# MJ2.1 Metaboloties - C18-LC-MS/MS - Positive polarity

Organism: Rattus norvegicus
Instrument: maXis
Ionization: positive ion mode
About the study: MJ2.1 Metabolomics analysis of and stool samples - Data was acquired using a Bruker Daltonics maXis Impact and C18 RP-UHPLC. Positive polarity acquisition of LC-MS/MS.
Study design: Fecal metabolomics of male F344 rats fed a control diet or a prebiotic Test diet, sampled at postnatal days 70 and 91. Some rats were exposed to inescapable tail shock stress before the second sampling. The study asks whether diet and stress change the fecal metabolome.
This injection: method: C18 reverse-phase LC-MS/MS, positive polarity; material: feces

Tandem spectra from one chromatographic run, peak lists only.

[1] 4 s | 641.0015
{"masses": [162.911,265.916,353.961,381.440,426.887,540.014,561.995,602.021,603.031,622.014],
 "heights": [232,243,217,228,228,301,232,1000,449,246]}

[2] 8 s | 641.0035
{"masses": [309.981,343.949,422.118,453.755,476.400,490.854,518.002,602.021,622.025,638.000],
 "heights": [201,208,232,303,264,222,289,1000,419,208]}

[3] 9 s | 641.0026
{"masses": [125.997,298.987,333.968,458.804,487.850,562.008,582.027,584.059,602.018,641.010],
 "heights": [231,217,262,220,217,248,329,248,1000,329]}

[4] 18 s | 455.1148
{"masses": [110.013,212.038,216.084,228.058,239.035,256.034,259.062,264.079,266.046,455.115],
 "heights": [260,271,284,332,258,413,332,358,316,1000]}

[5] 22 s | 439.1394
{"masses": [131.052,185.027,202.035,227.981,277.043,290.069,316.059,327.164,329.177,439.143],
 "heights": [89,91,91,91,120,88,95,111,104,1000]}

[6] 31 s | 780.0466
{"masses": [157.048,159.028,160.029,364.061,390.820,447.185,451.129,546.300,548.179,622.031],
 "heights": [100,1000,66,60,59,67,59,76,59,104]}

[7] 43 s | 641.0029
{"masses": [83.052,111.046,342.969,351.959,380.959,385.188,562.018,582.005,602.026,603.022],
 "heights": [231,194,146,183,151,146,176,160,1000,167]}

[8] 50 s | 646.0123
{"masses": [181.019,420.153,426.029,454.081,461.128,484.926,518.000,577.830,594.916,644.008],
 "heights": [74,77,77,81,91,80,84,86,83,1000]}

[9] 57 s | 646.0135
{"masses": [310.054,334.920,343.010,345.939,381.421,393.813,426.024,461.435,602.013,644.008],
 "heights": [91,121,111,96,103,91,132,103,130,1000]}

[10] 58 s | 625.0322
{"masses": [393.969,413.976,455.986,475.993,477.988,540.005,541.010,558.016,622.028,623.031],
 "heights": [52,33,46,47,83,158,44,54,1000,361]}

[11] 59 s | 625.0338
{"masses": [331.955,393.968,455.987,475.991,477.989,540.005,541.006,558.016,622.028,623.031],
 "heights": [35,53,41,51,76,161,50,57,1000,358]}

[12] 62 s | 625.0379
{"masses": [393.970,415.972,455.988,475.992,477.988,540.005,541.007,558.014,622.028,623.030],
 "heights": [50,31,40,37,71,156,37,45,1000,346]}

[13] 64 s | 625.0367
{"masses": [351.959,393.969,455.985,475.991,477.988,540.004,541.007,558.016,622.029,623.030],
 "heights": [30,42,37,39,61,165,38,58,1000,360]}

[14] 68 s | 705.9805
{"masses": [84.966,365.086,548.034,599.166,602.019,603.023,620.012,622.016,644.001,705.980],
 "heights": [189,156,143,143,428,171,140,213,408,1000]}

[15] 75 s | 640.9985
{"masses": [134.065,246.991,268.923,309.953,395.068,518.006,519.998,549.269,577.973,602.019],
 "heights": [201,204,211,197,229,303,211,215,218,1000]}

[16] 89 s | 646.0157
{"masses": [215.994,220.945,382.933,437.343,442.773,508.147,519.191,550.392,622.024,644.011],
 "heights": [70,77,82,91,73,79,77,101,113,1000]}

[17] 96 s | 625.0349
{"masses": [393.971,415.972,455.985,475.992,477.988,540.005,541.009,558.017,622.029,623.031],
 "heights": [59,37,39,55,76,170,39,62,1000,389]}

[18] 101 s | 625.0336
{"masses": [393.970,413.978,455.985,475.993,477.988,540.004,541.008,558.013,622.028,623.031],
 "heights": [53,31,33,55,66,146,43,58,1000,374]}

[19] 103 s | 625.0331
{"masses": [393.969,413.976,455.985,475.992,477.989,540.005,541.008,558.015,622.028,623.030],
 "heights": [47,35,36,37,70,154,45,52,1000,351]}

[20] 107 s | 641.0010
{"masses": [186.971,351.956,471.781,508.752,519.019,520.034,523.085,530.999,602.016,603.016],
 "heights": [148,150,150,150,145,168,148,175,1000,188]}

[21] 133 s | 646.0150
{"masses": [373.979,381.937,391.103,485.136,502.346,505.421,508.748,573.223,583.094,644.012],
 "heights": [105,95,96,78,84,95,82,78,81,1000]}

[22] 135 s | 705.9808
{"masses": [371.976,373.971,600.895,601.119,602.021,602.124,603.031,644.009,685.968,705.979],
 "heights": [163,199,173,214,321,161,326,450,275,1000]}

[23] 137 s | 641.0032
{"masses": [242.875,309.953,361.013,455.984,517.998,582.000,602.024,603.016,619.954,622.024],
 "heights": [201,186,186,269,292,251,1000,224,177,189]}

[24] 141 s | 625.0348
{"masses": [393.969,413.976,455.985,475.992,477.988,540.005,541.006,558.015,622.028,623.031],
 "heights": [42,32,28,40,63,163,36,46,1000,384]}

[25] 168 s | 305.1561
{"masses": [112.091,133.106,142.933,171.013,171.929,200.104,212.908,226.892,250.849,305.155],
 "heights": [119,99,84,92,96,87,87,99,91,1000]}

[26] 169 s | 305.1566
{"masses": [86.096,99.005,120.080,142.984,167.089,174.901,241.887,268.923,303.137,305.156],
 "heights": [84,115,212,88,88,102,87,102,101,1000]}

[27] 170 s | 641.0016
{"masses": [124.003,296.196,371.978,446.168,562.004,582.014,602.021,603.030,622.036,641.000],
 "heights": [111,125,158,101,202,112,1000,111,115,106]}

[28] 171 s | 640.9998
{"masses": [264.999,286.948,414.033,540.005,558.007,561.950,581.938,602.020,603.015,637.984],
 "heights": [111,109,133,120,142,108,121,1000,369,115]}

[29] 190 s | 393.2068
{"masses": [129.099,170.995,216.087,240.090,272.108,300.107,311.167,311.941,347.192,393.208],
 "heights": [138,140,444,151,154,253,135,113,177,1000]}

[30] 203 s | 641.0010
{"masses": [77.990,98.101,120.087,173.099,263.144,481.927,542.005,602.024,628.202,637.966],
 "heights": [127,175,128,153,132,160,159,1000,159,155]}
